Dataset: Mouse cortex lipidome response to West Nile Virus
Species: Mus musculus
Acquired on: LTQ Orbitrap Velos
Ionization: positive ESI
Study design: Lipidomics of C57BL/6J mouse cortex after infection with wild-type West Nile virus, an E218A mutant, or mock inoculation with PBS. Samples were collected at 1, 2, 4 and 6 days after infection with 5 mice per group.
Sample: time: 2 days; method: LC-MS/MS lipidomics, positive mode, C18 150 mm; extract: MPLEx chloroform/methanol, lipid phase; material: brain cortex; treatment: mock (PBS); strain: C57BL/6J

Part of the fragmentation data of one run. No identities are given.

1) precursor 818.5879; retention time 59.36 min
184.0092(0.083),371.1923(0.134),400.2484(0.067),428.2814(0.043),438.4362(0.074),525.3607(0.059),633.7058(0.105),639.7024(0.056),660.5372(0.047),672.8944(0.090),677.6006(0.950),695.6837(0.084),720.6908(0.082),732.5133(0.059),759.5803(0.035),762.7250(0.078),775.5249(1.000),810.4360(0.087)

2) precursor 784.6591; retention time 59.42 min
146.9815(0.312),184.0730(1.000),185.0767(0.087),207.9977(0.065),579.5322(0.104),601.5146(0.218),643.5951(0.064),725.5062(0.150)

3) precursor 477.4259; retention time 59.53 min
109.0664(0.023),123.1537(0.059),151.1772(0.063),155.0293(0.035),222.0928(0.059),305.3646(0.072),319.3419(0.054),343.6563(0.028),361.4114(0.033),375.4189(0.029),390.8988(0.077),419.3458(0.070),431.4261(0.027),441.4677(0.176),459.3583(0.744),462.1018(0.078),477.4232(1.000)

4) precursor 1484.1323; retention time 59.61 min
389.3438(0.144),392.2655(0.351),563.5227(0.069),639.5851(0.084),704.5516(0.202),762.5781(0.049),780.5375(1.000),954.7465(0.116),1030.9258(0.120)

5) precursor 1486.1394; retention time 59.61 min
389.2336(0.166),390.2555(0.117),392.3094(0.366),393.2749(0.249),564.6183(0.054),639.5693(0.087),640.6320(0.071),641.6057(0.087),704.6251(0.107),705.6002(0.138),706.6726(0.059),780.5240(0.425),781.5767(1.000),782.5980(0.554),956.0162(0.093),956.9492(0.080),1031.9631(0.073),1032.9542(0.124)

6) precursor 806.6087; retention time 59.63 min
183.9653(0.141),389.2713(0.031),390.2967(0.079),418.3899(0.043),497.2954(0.252),523.3120(1.000),525.4333(0.268),551.2418(0.042),626.7404(0.074),762.4648(0.059)

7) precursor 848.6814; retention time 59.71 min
183.9790(1.000),296.2868(0.064),347.2771(0.048),508.5108(0.127),526.6072(0.053),609.5793(0.065),641.9692(0.051),661.6830(0.075),663.5763(0.049),680.4086(0.068),707.5673(0.145),724.4730(0.096),725.6759(0.115),769.5841(0.063),789.6992(0.134),813.7906(0.067),821.6353(0.096),831.4425(0.110)

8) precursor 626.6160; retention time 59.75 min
179.1640(0.169),187.1204(0.262),199.1267(0.077),201.1397(0.111),217.1418(0.082),262.1694(0.640),265.2333(0.039),272.2236(0.105),290.2715(0.103),307.1748(0.149),313.1179(0.260),550.3285(0.137),554.3633(0.173),566.1910(0.122),570.5635(0.461),608.5258(1.000),609.5272(0.351)

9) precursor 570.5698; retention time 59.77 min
95.0853(0.035),109.1013(0.035),266.2839(0.112),267.2871(0.174),268.2907(0.086),284.2944(0.226),285.2979(0.431),286.3008(0.234),303.3085(0.054),534.5493(0.089),552.5617(1.000)

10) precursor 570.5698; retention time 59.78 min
291.2462(0.292),420.9764(0.132),422.4620(0.676),550.7447(0.363),552.7207(1.000)

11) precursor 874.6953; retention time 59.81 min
184.1324(0.212),398.3018(0.160),507.5075(0.167),525.5870(0.174),606.0880(0.144),651.4128(0.142),689.6194(0.827),733.7738(0.267),776.6569(0.184),814.5312(0.353),815.7509(1.000),817.0286(0.176),820.7736(0.170),828.6058(0.150),831.7888(0.161),837.8428(0.170),843.8717(0.176),856.7399(0.375)

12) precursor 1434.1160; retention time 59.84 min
367.4355(0.122),563.7856(0.209),684.4489(0.150),687.6879(0.072),704.7343(0.366),712.6904(0.138),714.0956(0.114),730.4221(1.000),772.3506(0.084),782.6885(0.105),798.4620(0.225),847.5184(0.112),871.6541(0.374),995.3102(0.123),1187.9083(0.167),1373.8287(0.108),1402.3215(0.305),1417.9369(0.185)

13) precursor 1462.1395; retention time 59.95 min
339.2844(0.088),364.1597(0.192),365.2921(0.110),367.3710(0.101),368.4147(0.063),392.3122(0.227),393.3243(0.148),590.6581(0.153),591.6006(0.107),713.6117(0.040),730.5886(0.664),731.5707(1.000),732.6173(0.550),952.8210(0.082),953.8561(0.101),954.9347(0.115),981.9258(0.223),982.9558(0.119)

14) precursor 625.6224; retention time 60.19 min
142.8984(0.186),203.2358(0.100),203.8472(0.103),264.2296(0.350),303.3110(0.225),313.2357(0.169),314.2737(0.152),339.3037(0.749),341.3565(0.211),481.6963(0.145),511.5673(0.249),566.6444(0.165),567.7921(0.242),580.4682(0.208),589.6807(0.221),600.6155(0.120),607.6099(1.000),608.4996(0.250)

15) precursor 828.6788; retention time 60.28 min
184.0429(0.140),185.0234(0.038),648.7378(0.058),666.7338(0.047),685.7646(0.177),686.9235(0.144),687.6200(0.352),693.9091(0.036),769.6162(0.045),785.5466(0.462),810.6619(1.000)

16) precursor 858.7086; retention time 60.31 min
99.8920(0.042),103.8711(0.047),181.8184(0.044),184.0724(0.059),207.0470(0.043),207.9968(0.075),252.2694(0.116),264.0839(0.041),264.2682(1.000),356.6725(0.045),367.3149(0.074),404.1111(0.050),449.4152(0.049),459.3221(0.042),571.3947(0.051),590.5790(0.114),602.5830(0.342),604.5850(0.069)

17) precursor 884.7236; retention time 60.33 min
97.9182(0.045),117.0542(0.050),184.0739(0.063),188.9921(0.045),203.0579(0.050),252.2675(0.104),264.2678(1.000),282.2755(0.078),410.7853(0.044),523.0220(0.047),610.9126(0.048),616.6061(0.075),628.6019(0.364),646.6165(0.108),711.3412(0.049),717.4595(0.051),753.6893(0.055),820.0535(0.046)

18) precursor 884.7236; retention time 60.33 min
646.6094(0.167),664.7357(0.040),808.6743(1.000),826.7900(0.135)

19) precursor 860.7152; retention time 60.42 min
502.4361(0.035),621.6107(0.098),622.7472(0.086),640.7928(0.122),653.5562(0.116),783.7998(0.177),784.7277(1.000),801.8264(0.093),802.8394(0.108),822.7113(0.042),843.5372(0.030),845.7966(0.048)

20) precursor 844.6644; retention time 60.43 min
183.9826(1.000),184.9939(0.252),185.9877(0.066),844.6754(0.198)

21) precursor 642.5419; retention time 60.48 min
188.0845(0.071),240.2294(0.080),262.3002(0.211),327.1290(0.052),371.1345(0.105),380.3285(0.096),385.3208(0.320),385.9935(0.061),466.4388(0.076),525.6232(0.066),533.3688(0.050),582.2812(0.066),584.4308(0.157),596.8423(0.066),597.6159(0.244),612.6728(0.170),624.7491(1.000),625.5775(0.315)

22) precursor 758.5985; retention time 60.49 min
184.0034(0.045),364.4456(0.046),366.3915(0.036),367.2894(0.040),368.3105(0.038),369.3340(0.058),390.2940(0.123),391.3854(0.163),392.3452(0.156),393.3534(0.100),394.3524(0.049),617.6964(1.000),699.5873(0.033),740.5945(0.083)

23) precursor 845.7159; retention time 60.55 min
184.0048(0.251),339.8901(0.131),372.9358(0.150),468.3621(0.271),471.5221(0.203),488.3387(0.092),491.1936(0.130),506.3607(0.140),508.3684(0.130),661.6510(1.000),705.5243(0.540),748.5883(0.261),756.6066(0.089),758.4425(0.094),770.4325(0.151),787.5831(0.261),803.5862(0.427),829.3995(0.204)

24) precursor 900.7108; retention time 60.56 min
512.3032(0.091),565.3887(0.145),599.9480(0.298),635.5984(0.087),640.4243(0.097),682.4634(0.096),725.7998(0.141),758.8129(0.105),759.5804(0.298),786.6387(0.271),802.7352(0.212),821.5699(0.183),826.9750(0.179),840.5260(0.306),844.5236(0.393),857.5592(0.083),882.0532(0.458),882.7208(1.000)

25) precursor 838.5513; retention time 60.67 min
653.5856(0.073),655.6309(0.093),779.5546(1.000),780.2734(0.050)

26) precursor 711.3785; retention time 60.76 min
319.3239(0.227),337.3270(1.000),339.9439(0.202),591.6689(0.040),613.6747(0.038),665.4331(0.254),666.5776(0.118),694.2185(0.654)

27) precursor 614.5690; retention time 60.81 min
250.2523(0.343),262.2527(1.000),264.2682(0.171),268.2626(0.044),280.2630(0.191),614.5645(0.634)

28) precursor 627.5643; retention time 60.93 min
159.0797(0.039),171.0905(0.040),227.2069(0.063),241.2201(0.035),269.2108(0.146),283.3365(0.071),287.1795(0.073),293.1108(0.172),311.2545(0.582),341.3196(1.000),367.2987(0.085),371.3187(0.043),385.3228(0.133),387.3036(0.144),535.6325(0.065),545.5171(0.036),550.7047(0.035),609.5760(0.349)

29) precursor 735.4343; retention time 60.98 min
184.0001(1.000),185.0590(0.162),321.9658(0.320),361.4285(0.373),379.3303(0.917),594.6359(0.036),718.2681(0.395)

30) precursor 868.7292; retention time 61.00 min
183.9694(0.168),630.6378(0.139),648.6056(0.089),792.6565(1.000),810.6158(0.596)

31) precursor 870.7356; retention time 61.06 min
124.9996(0.030),184.0730(1.000),185.0765(0.204),186.0772(0.083),264.2679(0.221),265.2716(0.195),266.2742(0.036),632.6227(0.035)

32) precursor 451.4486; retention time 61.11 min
359.3613(0.039),377.3610(0.168),379.3976(0.037),397.3764(1.000)

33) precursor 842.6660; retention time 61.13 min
184.0085(1.000),454.3232(0.082),504.5134(0.031),707.6255(0.054),806.6851(0.070)

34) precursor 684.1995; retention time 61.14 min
149.0447(0.355),167.0552(0.067),221.0841(0.432),223.0631(0.071),225.0427(0.316),239.0946(0.180),266.9986(0.035),281.0508(0.144),285.0092(0.232),295.1031(0.033),299.0614(0.174),341.0173(0.707),355.0697(0.656),359.0281(1.000),400.9844(0.130),418.9940(0.054),429.0884(0.383),475.0027(0.056)

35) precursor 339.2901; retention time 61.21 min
95.1342(0.095),97.0832(0.074),109.0789(0.135),111.1277(0.032),121.1110(0.085),123.1400(0.042),135.0500(0.198),149.1557(0.131),153.1657(0.052),163.1506(0.070),165.1416(0.042),177.1414(0.040),191.1618(0.035),223.2636(0.031),247.2646(0.502),265.1840(1.000),283.2790(0.097),321.3644(0.056)

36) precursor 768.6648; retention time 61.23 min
252.2683(0.138),253.2717(0.137),254.2752(0.033),264.2683(0.986),265.2716(1.000),266.2748(0.291),282.2788(0.119),283.2823(0.128),284.2854(0.040),590.6135(0.032)

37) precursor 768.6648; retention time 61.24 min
264.2188(0.331),265.2243(0.367),266.2733(0.128),575.6068(0.034),576.6963(0.036),586.6240(0.165),587.5823(0.386),588.6052(1.000),589.5331(0.057),590.6199(0.140),604.6279(0.036),605.7180(0.161),606.6252(0.412)

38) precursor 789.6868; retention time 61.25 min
184.0598(0.336),342.1819(1.000),702.0166(0.716)

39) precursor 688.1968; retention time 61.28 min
149.0446(0.542),221.0841(0.468),223.0800(0.341),225.0427(0.352),227.0389(0.269),287.0062(0.283),342.0180(0.279),343.0146(0.766),344.0155(0.290),345.0122(0.294),357.0668(0.626),358.0672(0.222),359.0308(0.384),360.0283(0.338),361.0251(1.000),362.0259(0.441),363.0231(0.477),431.0851(0.271)

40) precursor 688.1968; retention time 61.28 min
251.1124(0.223),340.9040(0.138),349.3950(0.102),355.1145(0.133),358.1761(0.111),359.0009(0.131),405.4557(0.160),426.3646(0.524),429.0321(0.188),430.1309(0.280),431.0930(1.000),431.8713(0.085),433.0505(0.413),447.1583(0.176),669.6740(0.254),670.9224(0.609)

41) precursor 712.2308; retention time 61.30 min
294.3097(0.570),373.3172(0.401),424.4265(0.348),429.0912(0.364),430.2704(0.378),440.1978(0.215),485.5461(0.261),511.4034(0.288),530.4159(0.191),537.5492(0.187),588.9141(0.221),615.6066(0.252),619.6299(0.207),654.5596(0.188),668.6437(0.300),670.5071(0.222),695.6450(1.000),696.7275(0.294)

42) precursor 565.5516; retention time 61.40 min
123.0979(0.205),127.0380(0.143),155.1132(0.158),169.0762(0.212),225.2059(0.321),263.2556(0.486),267.3124(0.135),272.2058(0.142),281.2493(0.517),309.3842(1.000),313.1849(0.138),325.1989(0.213),343.1583(0.176),477.1876(0.251),509.1458(0.384),530.2578(0.195),536.6237(0.152),547.5477(0.387)

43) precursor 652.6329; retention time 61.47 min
147.1599(0.143),159.1353(0.160),171.0420(0.152),173.1331(0.117),181.2193(0.143),185.0598(0.186),197.1500(0.192),223.1850(0.217),253.2194(0.124),257.2634(0.122),267.3262(0.264),279.1821(0.113),341.2983(1.000),342.2461(0.695),367.3799(0.238),368.2445(0.168),596.5449(0.167),649.2030(0.108)

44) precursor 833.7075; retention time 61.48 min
183.9861(0.445),185.0830(0.048),627.7698(0.015),649.4335(0.016),747.5087(0.091),816.7622(0.032),833.6975(1.000)

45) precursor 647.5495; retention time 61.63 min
176.0443(0.057),203.1559(0.055),204.1776(0.105),205.1743(0.054),259.2326(0.063),270.2668(0.176),287.2804(0.352),288.1993(0.588),289.2146(0.334),341.3676(0.165),342.3227(0.363),343.3504(0.183),345.3623(0.078),361.2373(0.070),362.3284(0.098),363.3279(0.096),629.5811(1.000),630.6263(0.055)

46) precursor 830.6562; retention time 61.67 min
184.0803(0.882),186.2039(0.152),384.3260(0.050),519.3506(0.204),522.2054(0.045),538.3754(0.088),543.1451(0.054),689.8710(0.104),708.0001(0.233),771.6584(0.128),787.6797(1.000),788.7555(0.085),799.0538(0.136),812.1450(0.246),812.8308(0.190)

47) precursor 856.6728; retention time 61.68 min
183.9718(1.000),673.6078(0.035),796.7212(0.119),797.7368(0.364),838.8728(0.032)

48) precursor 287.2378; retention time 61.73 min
131.0015(0.045),157.1867(0.053),167.0917(0.033),171.0392(0.049),175.0987(0.059),187.0928(0.062),189.1984(0.135),199.1851(0.042),203.2015(0.712),227.0373(0.033),259.1519(0.367),269.2388(1.000)

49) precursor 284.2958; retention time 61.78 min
100.1260(0.043),102.0973(0.102),135.1014(0.044),153.1580(0.059),192.1939(0.088),200.2502(0.058),210.1867(0.043),211.1976(0.048),213.1196(0.240),214.0891(0.041),215.1712(0.103),225.2427(0.053),229.0839(0.069),238.0742(0.038),250.3088(0.109),266.2370(0.482),267.2585(1.000),268.2995(0.068)

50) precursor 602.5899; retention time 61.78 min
236.2368(0.110),252.2682(0.125),264.2682(1.000),282.2788(0.193),290.2838(0.092)

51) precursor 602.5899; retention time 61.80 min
247.2279(0.115),250.3074(0.196),252.0985(0.103),264.2914(0.450),265.2145(1.000),280.0851(0.156),290.1977(0.114),314.2494(0.097),321.7845(0.104),334.6922(0.115),337.1170(0.109),339.1678(0.150),341.2902(0.183),347.2939(0.098),511.6500(0.171),529.5808(0.113),567.4730(0.097),584.7189(0.251)

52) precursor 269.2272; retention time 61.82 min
109.0984(0.035),123.1011(0.121),142.9341(0.055),145.1140(0.072),163.1524(0.043),171.1635(0.064),179.2066(0.043),191.0640(0.059),199.0941(0.138),201.1373(0.099),205.2540(0.109),209.1891(0.047),213.2479(0.209),215.1644(0.088),223.2243(0.078),233.1475(0.266),234.2850(0.053),251.2606(1.000)

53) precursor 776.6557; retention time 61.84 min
184.0418(1.000),326.2026(0.035),427.1917(0.063),490.2825(0.041),583.4263(0.048),632.5157(0.056),679.4518(0.031),716.5598(0.031),758.6216(0.058)

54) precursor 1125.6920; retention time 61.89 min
473.2647(0.046),475.3479(0.046),499.5436(0.034),593.5563(0.033),652.6718(0.044),772.4955(0.033),843.7140(0.092),858.7808(0.036),899.5455(0.347),937.4944(0.040),955.5913(0.907),956.7617(0.074),1011.6116(1.000),1012.2543(0.044),1067.7623(0.480),1080.1083(0.057),1094.6440(0.048),1107.9595(0.195)

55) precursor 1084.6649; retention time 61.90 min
336.1700(0.039),444.2877(0.115),457.2139(0.045),464.1654(0.038),476.2762(0.038),599.5323(0.062),651.7415(0.051),836.7288(0.048),862.7898(0.040),887.6603(0.040),997.8805(0.049),1011.2303(0.156),1011.8369(0.117),1024.7976(0.120),1031.7856(0.050),1052.5704(0.056),1066.9341(0.291),1067.7593(1.000)

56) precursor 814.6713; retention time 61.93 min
184.0652(0.095),628.8699(0.041),629.6608(0.220),634.5963(0.058),650.7573(0.183),651.7397(0.398),652.6410(1.000),653.5497(0.037),673.5806(0.132),675.3625(0.031),771.4917(0.254),796.7692(0.364)

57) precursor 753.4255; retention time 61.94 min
361.3771(0.201),362.3528(0.175),364.2505(0.387),365.2475(0.159),389.4187(0.143),390.3401(0.161),392.2620(1.000),393.2631(0.500),414.3343(0.056),611.6340(0.046),612.6661(0.051),655.6342(0.110),694.6018(0.258),709.5889(0.250),710.5645(0.230),734.6295(0.115),735.5856(0.326),736.6428(0.086)

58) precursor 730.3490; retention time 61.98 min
95.0853(0.056),97.1010(0.034),109.1010(0.036),121.1010(0.039),135.1165(0.046),184.0728(0.098),265.2526(0.034),294.3149(0.090),339.2885(1.000),367.3200(0.187),392.2910(0.161),730.3483(0.086)

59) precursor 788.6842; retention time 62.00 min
183.9941(1.000),185.2162(0.044),603.4503(0.074),625.0251(0.050),625.7867(0.132),626.7307(0.257),627.7808(0.050),647.6664(0.178),690.7598(0.041),731.4875(0.036),732.2915(0.128)

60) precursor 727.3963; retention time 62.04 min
333.3813(0.274),335.3205(0.121),340.0522(0.221),341.1226(0.057),342.0728(0.191),351.3430(0.887),352.3161(0.495),353.3375(0.586),708.2942(0.031),709.3462(0.162),710.3330(1.000)

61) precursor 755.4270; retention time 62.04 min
392.3780(0.083),415.4553(0.040),457.2918(0.047),486.4538(0.048),573.5422(0.229),574.7863(0.042),593.7455(0.088),613.6040(0.048),636.0677(0.065),656.7427(0.053),657.7260(0.040),695.6104(0.167),696.7108(0.097),697.5343(1.000),711.5975(0.134),736.5394(0.448),737.6294(0.191),738.7878(0.102)

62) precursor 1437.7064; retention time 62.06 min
627.4982(0.424),651.5328(0.198),689.5193(0.544),733.5986(0.331),791.5619(0.255),801.2830(0.181),881.8378(0.187),1013.6105(0.294),1053.5067(0.185),1076.6815(0.258),1139.8004(0.205),1297.1262(0.211),1315.0227(0.280),1378.1056(0.205),1395.1178(0.453),1406.1772(0.310),1419.9413(1.000),1421.0024(0.195)

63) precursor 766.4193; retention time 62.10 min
183.9918(0.724),264.2063(0.299),264.9593(0.283),463.1449(0.410),519.3811(0.433),585.7552(0.243),586.5120(0.499),603.5468(0.245),619.6032(1.000),620.4601(0.646),624.7087(0.606),625.6689(0.645),641.6548(0.920),642.7067(0.386),668.4656(0.794),705.6472(0.353),723.4468(0.728),730.8943(0.249)

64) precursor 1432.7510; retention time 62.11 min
619.6992(0.371),707.6093(0.403),780.7424(0.258),781.4805(1.000),782.3855(0.473),783.2694(0.337),821.7518(0.222),854.5249(0.308),862.0211(0.222),864.3521(0.271),1009.4066(0.240),1071.6924(0.214),1163.5508(0.328),1292.0277(0.483),1309.5258(0.459),1373.6543(0.211),1410.9689(0.389),1414.8168(0.766)

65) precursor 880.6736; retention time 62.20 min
184.0109(0.332),793.5095(1.000),794.5823(0.033),821.5797(0.038),837.5701(0.066)

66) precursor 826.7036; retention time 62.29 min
184.0513(0.394),401.4504(0.115),477.1046(0.093),630.5353(0.110),643.7249(0.113),644.7330(0.282),646.6298(0.525),663.6436(0.321),664.5712(0.558),665.9485(0.087),685.6322(0.627),722.7834(0.152),766.4796(0.375),767.6721(1.000),769.3798(0.162),770.2507(0.101),783.6641(0.107),808.6871(0.959)

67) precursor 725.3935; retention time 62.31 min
333.3401(0.241),339.9738(0.244),351.3176(1.000),364.3062(0.034),706.7881(0.033),708.2954(0.562)

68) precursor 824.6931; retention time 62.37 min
644.7474(0.134),662.7006(0.047),683.5317(0.064),701.6431(0.059),765.5630(1.000),766.2941(0.033),781.6451(0.053),806.7665(0.278)

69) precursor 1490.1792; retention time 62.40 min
364.2871(0.181),367.3353(0.172),369.3235(0.158),390.3083(0.039),392.1515(0.340),420.3553(0.087),591.5718(0.229),617.5754(0.216),732.4938(0.583),758.5604(1.000),839.3622(0.051),855.5107(0.042),980.9504(0.184),982.8311(0.339),1037.0615(0.046),1366.6615(0.044),1446.8530(0.040),1471.9128(0.088)

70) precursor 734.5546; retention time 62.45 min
184.0618(1.000),266.1808(0.037),365.2535(0.052),404.4936(0.056),437.5097(0.047),477.5834(0.121),628.4771(0.042),661.6873(0.126),662.5465(0.054),715.7361(0.140)

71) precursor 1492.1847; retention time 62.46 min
364.1799(0.301),367.3921(0.214),368.2932(0.126),392.2551(0.162),421.1629(0.160),592.6746(0.169),593.6799(0.312),732.6489(0.363),733.6788(0.480),734.6504(0.340),758.6125(0.813),759.6710(1.000),760.6742(0.591),840.4382(0.114),981.8914(0.128),982.8380(0.234),984.1135(0.202),1474.4823(0.106)

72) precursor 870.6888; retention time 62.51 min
184.0104(1.000),504.3283(0.048),522.5874(0.045),606.5934(0.052),631.3810(0.035),651.6203(0.044),687.7947(0.041),782.9506(0.068),811.7938(0.086),851.8615(0.055),852.7776(0.102)

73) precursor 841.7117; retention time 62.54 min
731.3105(0.071),783.5029(0.053),787.3383(1.000)

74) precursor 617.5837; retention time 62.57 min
135.0880(0.118),155.1075(0.100),194.1119(0.167),264.3185(0.480),265.2206(0.416),279.2488(0.384),287.2973(0.414),293.2384(0.235),305.3303(1.000),307.2422(0.944),310.3054(0.170),311.2614(0.309),313.2186(0.236),333.3922(0.160),343.2099(0.241),473.5093(0.106),543.4984(0.147),599.6600(0.961)
